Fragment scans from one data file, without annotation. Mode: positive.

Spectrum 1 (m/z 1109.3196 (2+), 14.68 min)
strong (>30%): 359.029 357.068 356.070 355.070 299.062 285.010 237.079
medium (5-30%): 429.090 360.030 223.064

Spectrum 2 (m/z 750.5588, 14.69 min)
strong (>30%): 88.112

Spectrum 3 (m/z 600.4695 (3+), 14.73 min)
strong (>30%): 415.254 404.848 386.838
medium (5-30%): 600.473 284.889 177.112 133.086

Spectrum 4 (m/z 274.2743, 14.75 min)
strong (>30%): 274.274
weak (<5%): 91.993

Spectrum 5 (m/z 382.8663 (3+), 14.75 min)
strong (>30%): 284.889 266.878 164.930
medium (5-30%): 364.855 262.907 244.896 142.948

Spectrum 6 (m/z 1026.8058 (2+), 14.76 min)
strong (>30%): 359.028 356.073 355.070 299.062
medium (5-30%): 429.090 371.101 360.028 357.068 285.011 223.064

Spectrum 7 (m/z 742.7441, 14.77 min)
strong (>30%): 546.788 528.780 510.768
medium (5-30%): 685.426 542.314 452.508 448.810 426.828 169.938 59.049

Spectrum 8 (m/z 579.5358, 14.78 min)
strong (>30%): 579.534
medium (5-30%): 359.545 109.663 104.466 85.633 71.086 68.392 54.988

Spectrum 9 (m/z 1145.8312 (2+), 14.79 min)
strong (>30%): 429.090 359.028 356.072 355.070 299.061 237.080
medium (5-30%): 371.101 360.031 357.070 285.010

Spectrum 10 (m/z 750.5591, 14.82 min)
strong (>30%): 88.112

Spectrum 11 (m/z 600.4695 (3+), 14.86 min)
strong (>30%): 415.254 404.848
medium (5-30%): 600.473 386.839 284.890 177.112 133.086

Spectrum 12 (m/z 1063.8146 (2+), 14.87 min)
strong (>30%): 429.092 359.029 356.071 355.070 299.062 285.010
medium (5-30%): 430.094 371.103 360.032 357.068

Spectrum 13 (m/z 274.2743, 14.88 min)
strong (>30%): 274.274
weak (<5%): 156.841

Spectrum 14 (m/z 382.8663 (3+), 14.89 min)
strong (>30%): 284.889 266.879 164.930
medium (5-30%): 346.845 262.907 244.897 142.948
weak (<5%): 364.856

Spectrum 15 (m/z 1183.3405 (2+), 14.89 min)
strong (>30%): 359.028 356.072 355.070 299.062 285.010 237.079
medium (5-30%): 429.088 360.028 357.068 238.079

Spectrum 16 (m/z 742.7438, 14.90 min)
strong (>30%): 546.789 528.777 510.767
medium (5-30%): 669.392 572.287 547.263 448.810 426.828 408.821 404.852

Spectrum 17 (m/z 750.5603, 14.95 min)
strong (>30%): 88.112

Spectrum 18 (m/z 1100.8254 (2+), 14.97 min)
strong (>30%): 371.102 359.028 356.069 355.070 299.062 285.009
medium (5-30%): 429.090 360.032 357.066 225.043

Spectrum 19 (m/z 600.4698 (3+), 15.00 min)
strong (>30%): 415.255 404.848 386.838
medium (5-30%): 600.469 284.889 177.112 133.086
weak (<5%): 502.826

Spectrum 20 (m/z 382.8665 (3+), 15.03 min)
strong (>30%): 284.889 266.879 164.930
medium (5-30%): 262.907 244.896 142.948
weak (<5%): 364.856

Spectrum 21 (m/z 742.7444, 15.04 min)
strong (>30%): 546.789 528.778 510.768
medium (5-30%): 617.950 492.938 492.754
weak (<5%): 426.828 408.826 142.948 59.050

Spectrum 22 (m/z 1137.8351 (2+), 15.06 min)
strong (>30%): 429.090 359.028 356.072 355.070 299.063 285.010
medium (5-30%): 430.096 371.101 361.027 357.066

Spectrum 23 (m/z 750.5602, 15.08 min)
strong (>30%): 88.112

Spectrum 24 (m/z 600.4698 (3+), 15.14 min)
strong (>30%): 415.253 404.848
medium (5-30%): 600.471 386.837 177.112 133.086

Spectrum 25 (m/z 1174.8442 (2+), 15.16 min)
strong (>30%): 429.092 359.029 355.071 299.061 285.010
medium (5-30%): 371.103 360.028 357.069 356.071 225.043

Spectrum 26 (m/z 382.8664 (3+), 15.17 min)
strong (>30%): 284.889 266.879 164.930
medium (5-30%): 262.907 244.896 142.948
weak (<5%): 364.855

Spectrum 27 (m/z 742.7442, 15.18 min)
strong (>30%): 546.789 528.779 510.770
medium (5-30%): 426.830 408.821 378.412 263.218 208.166 142.949
weak (<5%): 157.987

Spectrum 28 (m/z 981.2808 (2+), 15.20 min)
strong (>30%): 359.030 355.070 299.062 239.095
medium (5-30%): 429.091 360.031 356.072 285.010 225.043 223.064

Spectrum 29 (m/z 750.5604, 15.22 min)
strong (>30%): 88.112

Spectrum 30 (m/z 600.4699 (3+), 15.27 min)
strong (>30%): 415.255 404.848 386.838
medium (5-30%): 600.468 284.890 177.112 133.086

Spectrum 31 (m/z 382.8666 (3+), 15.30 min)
strong (>30%): 284.889 266.878 164.930
medium (5-30%): 262.907 244.897 142.948
weak (<5%): 364.855

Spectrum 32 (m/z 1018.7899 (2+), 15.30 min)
strong (>30%): 429.091 359.029 355.070 299.062 239.095 225.043
medium (5-30%): 430.092 356.072 300.063 221.085

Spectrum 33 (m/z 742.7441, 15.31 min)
strong (>30%): 546.789 528.780 510.769
medium (5-30%): 468.919 426.832
weak (<5%): 59.049

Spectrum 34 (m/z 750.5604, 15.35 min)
strong (>30%): 88.112

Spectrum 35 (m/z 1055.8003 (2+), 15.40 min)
strong (>30%): 429.090 359.029 356.071 355.070 299.062 239.095
medium (5-30%): 285.009 225.043 223.064 221.085

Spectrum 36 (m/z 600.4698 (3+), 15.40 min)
strong (>30%): 415.254 404.848 386.838
medium (5-30%): 600.471 284.889 177.112 133.086

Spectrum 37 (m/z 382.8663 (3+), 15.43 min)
strong (>30%): 284.889 266.879 164.930
medium (5-30%): 364.855 262.907 244.896 142.948
weak (<5%): 346.844

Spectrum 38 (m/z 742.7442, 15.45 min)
strong (>30%): 546.790 528.778 510.770
medium (5-30%): 426.833 270.788 225.190 142.949
weak (<5%): 473.146 408.818 59.049

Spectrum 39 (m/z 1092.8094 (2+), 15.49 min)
strong (>30%): 359.029 355.071 299.062 239.095
medium (5-30%): 429.090 356.070 285.009 281.051 225.043 221.085

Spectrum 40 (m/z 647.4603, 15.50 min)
strong (>30%): 647.459
medium (5-30%): 441.289
weak (<5%): 424.328 424.267 405.099 401.174 393.943 289.838 225.899

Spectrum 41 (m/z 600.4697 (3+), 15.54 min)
strong (>30%): 415.255 404.848
medium (5-30%): 600.470 386.837 284.890 177.112 133.086
weak (<5%): 382.865

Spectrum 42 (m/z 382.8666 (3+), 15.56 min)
strong (>30%): 284.889 266.879 164.930
medium (5-30%): 262.907 244.897 142.948
weak (<5%): 364.856

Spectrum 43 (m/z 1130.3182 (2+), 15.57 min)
strong (>30%): 359.029 356.071 355.070 299.062 239.095 225.043 221.085
medium (5-30%): 429.088 357.069 300.063

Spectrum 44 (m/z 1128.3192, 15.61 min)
strong (>30%): 429.090 359.029 355.070 299.062 239.095 225.044
medium (5-30%): 285.011 223.063 221.085 149.045

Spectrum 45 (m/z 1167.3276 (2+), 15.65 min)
strong (>30%): 429.089 359.029 356.071 355.070 299.062 239.095 225.043
medium (5-30%): 357.067 285.009 221.084

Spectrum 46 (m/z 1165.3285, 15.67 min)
strong (>30%): 429.089 359.029 355.070 299.062 239.095 225.043
medium (5-30%): 285.010 281.051 221.085 149.045

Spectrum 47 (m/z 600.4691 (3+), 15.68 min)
strong (>30%): 415.254 404.848 386.838
medium (5-30%): 600.473 284.888 177.112 133.086
weak (<5%): 221.138

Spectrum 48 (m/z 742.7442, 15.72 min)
strong (>30%): 546.789 528.777 510.768
medium (5-30%): 718.249 492.757 448.810 426.831 386.835 181.161 142.949

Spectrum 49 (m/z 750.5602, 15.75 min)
strong (>30%): 88.112

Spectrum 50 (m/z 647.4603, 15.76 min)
strong (>30%): 647.458
weak (<5%): 339.911 183.119 59.049

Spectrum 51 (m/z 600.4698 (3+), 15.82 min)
strong (>30%): 415.255 404.848 386.838
medium (5-30%): 177.112 133.086
weak (<5%): 600.467

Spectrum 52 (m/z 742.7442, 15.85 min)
strong (>30%): 546.789 528.780 510.766
medium (5-30%): 677.233 448.808 426.830 408.817 100.966 97.875 59.049

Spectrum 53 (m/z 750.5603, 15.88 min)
strong (>30%): 88.112

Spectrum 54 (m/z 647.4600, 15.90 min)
strong (>30%): 647.461
weak (<5%): 441.290 106.980 59.050 57.912

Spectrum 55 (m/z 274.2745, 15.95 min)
strong (>30%): 274.274
weak (<5%): 106.087

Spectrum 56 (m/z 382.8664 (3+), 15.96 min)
strong (>30%): 284.889 266.878 164.930
medium (5-30%): 364.856 262.907 244.896 142.948

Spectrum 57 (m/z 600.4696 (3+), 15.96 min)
strong (>30%): 415.254 404.848 386.837
medium (5-30%): 600.472 284.889 177.113 133.086

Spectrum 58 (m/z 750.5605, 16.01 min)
strong (>30%): 88.112

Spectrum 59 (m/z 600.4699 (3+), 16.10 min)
strong (>30%): 415.254 404.848
medium (5-30%): 600.468 386.838 284.890 177.112 133.086

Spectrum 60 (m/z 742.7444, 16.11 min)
strong (>30%): 546.786 528.779 510.766
medium (5-30%): 520.247 426.828 262.324 260.245 214.046

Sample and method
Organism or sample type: Homo sapiens
MS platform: Thermo Q Exactive Orbitrap
Preparation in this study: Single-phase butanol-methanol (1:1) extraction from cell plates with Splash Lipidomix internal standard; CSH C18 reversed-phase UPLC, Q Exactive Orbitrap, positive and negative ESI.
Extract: butanol-methanol (1:1)
Method: positive polarity, reversed-phase C18
Material: LNCaP AI cells
Sample: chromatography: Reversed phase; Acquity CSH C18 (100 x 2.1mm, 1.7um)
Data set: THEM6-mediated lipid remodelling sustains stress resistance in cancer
